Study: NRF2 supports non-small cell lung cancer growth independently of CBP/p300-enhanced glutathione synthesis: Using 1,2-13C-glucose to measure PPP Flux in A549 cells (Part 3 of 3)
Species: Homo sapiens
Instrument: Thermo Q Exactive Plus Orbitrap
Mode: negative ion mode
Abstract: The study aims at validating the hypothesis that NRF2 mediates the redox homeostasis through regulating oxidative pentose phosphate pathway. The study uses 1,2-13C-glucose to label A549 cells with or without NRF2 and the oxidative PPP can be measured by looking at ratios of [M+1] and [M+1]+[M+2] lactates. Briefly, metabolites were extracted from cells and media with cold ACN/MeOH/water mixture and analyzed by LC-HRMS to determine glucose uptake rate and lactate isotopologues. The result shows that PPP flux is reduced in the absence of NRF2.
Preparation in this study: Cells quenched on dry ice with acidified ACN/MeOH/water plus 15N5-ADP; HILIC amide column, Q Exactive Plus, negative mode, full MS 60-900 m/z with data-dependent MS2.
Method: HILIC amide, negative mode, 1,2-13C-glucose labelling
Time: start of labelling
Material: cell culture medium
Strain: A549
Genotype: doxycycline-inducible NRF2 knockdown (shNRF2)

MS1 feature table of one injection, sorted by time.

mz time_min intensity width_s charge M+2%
298.046 0.98 1.5e6 3 1 17
315.058 0.98 1.2e6 2 1 12
299.044 0.98 1.1e6 3 - -
301.238 0.98 6.4e5 2 - -
317.212 0.98 3.1e5 2 - -
169.876 0.98 2.5e5 7 - -
249.025 0.98 2.3e5 11 - -
187.097 0.98 2.0e5 3 - -
387.229 0.98 2.0e5 2 - -
353.210 0.98 2.0e5 3 - -
412.219 0.98 1.9e5 3 - -
376.251 0.98 1.9e5 3 - -
145.049 0.98 1.9e5 4 - -
235.134 0.98 1.8e5 2 - -
243.053 0.98 1.7e5 3 - -
433.012 0.98 1.7e5 3 - -
191.107 0.98 1.6e5 2 - -
95.980 0.98 1.4e5 2 - -
166.050 0.98 1.2e5 3 - -
196.024 0.98 1.1e5 2 - -
173.081 0.98 9.7e4 4 - -
137.985 0.98 9.0e4 4 - -
373.045 0.98 1.5e6 4 1 17
248.984 0.98 7.8e5 27 - -
171.102 0.98 4.9e5 5 - -
193.090 0.98 4.3e5 3 - -
285.065 0.98 2.4e5 2 - -
433.317 0.98 1.7e5 2 - -
303.013 0.98 1.6e5 10 - -
337.025 0.98 1.3e5 2 - -
168.985 0.98 1.3e5 3 - -
279.160 0.98 1.0e5 3 - -
158.988 0.98 1.0e5 8 - -
183.102 0.98 8.5e4 2 - -
207.011 0.99 9.2e5 3 1 -
492.180 0.99 1.8e5 3 - -
301.023 0.99 1.4e5 5 - -
197.154 0.99 1.2e5 13 - -
177.091 0.99 1.2e5 2 - -
421.155 0.99 1.1e5 2 - -
112.039 0.99 8.9e4 11 - -
448.174 0.99 2.8e5 2 - -
213.982 0.99 2.3e5 11 - -
323.189 0.99 1.7e5 2 - -
128.996 0.99 1.7e5 3 - -
165.022 0.99 1.5e5 6 - -
160.934 0.99 1.4e5 6 - -
183.138 0.99 1.3e5 25 - -
127.050 0.99 1.2e5 7 - -
125.899 0.99 1.0e5 4 - -
128.034 0.99 1.0e5 6 - -
305.010 0.99 8.7e4 5 - -
126.055 0.99 8.6e4 3 - -
367.125 0.99 7.8e4 2 - -
101.023 1.00 1.2e6 4 - -
454.051 1.00 2.7e5 3 - -
378.053 1.00 1.6e5 2 - -
152.034 1.00 1.4e5 2 - -
119.975 1.00 1.2e5 7 - -
180.041 1.00 7.4e4 3 - -
158.060 1.00 4.3e5 3 - -
169.876 1.00 2.8e5 1 - -
305.082 1.00 1.8e5 3 - -
295.228 1.00 1.7e5 3 - -
400.020 1.00 1.4e5 2 - -
169.086 1.00 1.4e5 11 - -
105.044 1.00 1.1e5 4 - -
431.301 1.00 9.4e4 2 - -
427.032 1.00 7.0e4 1 - -
249.100 1.00 5.3e5 8 - -
333.220 1.00 3.6e5 3 - -
213.185 1.00 3.5e5 5 - -
390.203 1.00 2.4e5 3 - -
149.993 1.00 2.3e5 80 - -
249.149 1.00 1.6e5 3 - -
198.113 1.00 1.5e5 3 - -
445.199 1.00 1.5e5 3 - -
421.281 1.00 1.5e5 2 - -
280.114 1.00 1.5e5 3 - -
418.139 1.00 8.9e4 2 - -
142.040 1.00 7.2e4 2 - -
277.181 1.01 8.1e5 3 - -
593.130 1.01 1.6e5 3 - -
326.139 1.01 1.6e5 2 - -
304.079 1.01 1.1e5 2 - -
335.217 1.01 1.1e5 3 - -
449.312 1.01 9.9e4 3 - -
99.924 1.01 9.2e4 7 - -
309.205 1.01 8.0e4 3 - -
157.005 1.01 7.4e4 2 - -
138.018 1.01 8.5e5 3 - -
155.070 1.01 2.5e5 8 - -
162.055 1.01 1.9e5 3 - -
316.188 1.01 1.5e5 3 - -
159.006 1.01 7.7e4 3 - -
95.980 1.01 6.9e4 4 - -
286.202 1.01 6.9e4 2 - -
199.170 1.02 9.2e5 4 1 -
199.006 1.02 3.5e5 3 - -
137.023 1.02 2.2e5 4 - -
210.931 1.02 1.8e5 6 - -
208.046 1.02 1.7e5 3 - -
151.005 1.02 9.3e4 2 - -
334.223 1.02 7.8e4 2 - -
187.060 1.02 6.9e4 7 - -
226.061 1.02 8.8e5 3 1 -
211.046 1.02 7.4e5 3 - -
239.092 1.02 2.1e5 3 - -
309.171 1.02 1.7e5 7 - -
171.011 1.02 1.1e5 3 - -
168.029 1.02 9.3e4 3 - -
386.161 1.02 9.2e4 2 - -
110.023 1.02 8.2e4 7 - -
212.045 1.02 8.1e4 2 - -
195.102 1.02 7.6e4 2 - -
505.135 1.03 1.4e5 3 - -
99.019 1.03 1.0e5 11 - -
269.212 1.03 1.0e6 3 1 -
149.008 1.03 8.5e5 3 - -
287.044 1.03 2.1e5 3 - -
405.249 1.03 1.8e5 3 - -
248.080 1.03 1.7e5 3 2 -
154.946 1.03 1.6e5 10 - -
255.196 1.03 1.3e5 7 - -
227.004 1.03 1.0e5 2 - -
211.170 1.03 1.0e5 3 - -
341.160 1.03 8.9e4 4 - -
115.075 1.03 8.7e5 9 1 -
447.134 1.03 8.0e5 3 1 -
159.065 1.03 4.9e5 4 - -
242.037 1.03 4.4e5 3 - -
185.154 1.03 3.8e5 67 - -
243.036 1.03 3.5e5 3 - -
169.876 1.03 2.7e5 3 - -
277.015 1.03 1.5e5 3 - -
253.123 1.03 1.5e5 3 - -
355.010 1.03 9.2e4 2 - -
178.842 1.03 8.3e4 16 - -
380.033 1.04 6.1e5 3 1 13
263.165 1.04 5.7e5 3 1 -
208.934 1.04 4.0e5 7 - -
144.044 1.04 4.0e5 2 - -
301.060 1.04 2.1e5 3 - -
353.014 1.04 1.9e5 3 - -
304.035 1.04 1.5e5 3 - -
301.005 1.04 1.2e5 4 - -
418.256 1.04 1.1e5 3 - -
408.224 1.04 1.1e5 2 - -
318.203 1.04 1.1e5 3 - -
136.015 1.04 1.1e5 2 - -
125.990 1.04 8.6e4 3 - -
128.003 1.04 8.2e4 1 - -
381.205 1.04 7.5e4 2 - -
96.959 1.04 1.2e6 3 - -
337.906 1.04 6.3e5 64 - -
135.044 1.04 5.2e5 2 - -
213.055 1.04 2.0e5 2 - -
257.175 1.04 1.6e5 3 - -
84.950 1.04 1.6e5 3 - -
346.260 1.04 9.7e4 3 - -
456.031 1.04 8.8e4 3 - -
121.028 1.05 1.5e6 3 1 -
82.953 1.05 3.9e5 3 - -
315.229 1.05 3.6e5 3 1 -
150.001 1.05 2.1e5 3 - -
301.213 1.05 1.3e5 3 - -
132.922 1.05 1.1e5 5 - -
248.998 1.05 1.1e5 15 - -
532.028 1.05 8.7e4 2 - -
214.087 1.05 8.4e4 3 - -
268.094 1.05 7.8e4 3 - -
151.039 1.05 7.5e5 3 1 -
248.846 1.05 5.6e5 6 - -
356.171 1.05 4.8e5 3 1 -
209.968 1.05 3.1e5 3 - -
236.105 1.05 1.8e5 3 - -
221.154 1.05 1.6e5 2 - -
193.086 1.05 1.2e5 2 - -
137.034 1.05 1.1e5 8 - -
146.024 1.05 1.1e5 4 - -
329.152 1.05 1.1e5 2 - -
173.957 1.05 8.4e4 6 - -
167.931 1.05 8.0e4 3 - -
172.141 1.05 7.8e4 8 - -
248.962 1.06 8.0e5 134 - -
253.144 1.06 2.2e5 3 - -
248.952 1.06 1.6e5 17 - -
173.003 1.06 1.3e5 6 - -
441.301 1.06 8.8e4 3 - -
446.172 1.06 2.7e5 3 1 -
180.033 1.06 1.0e5 3 - -
255.087 1.06 9.8e4 4 - -
349.196 1.06 8.2e4 2 - -
267.037 1.06 7.5e4 4 - -
171.138 1.07 5.6e5 22 - -
180.102 1.07 3.5e5 3 - -
383.176 1.07 2.7e5 3 1 62
311.223 1.07 1.9e5 3 - -
121.943 1.07 7.3e4 4 - -
181.123 1.07 7.0e4 2 - -
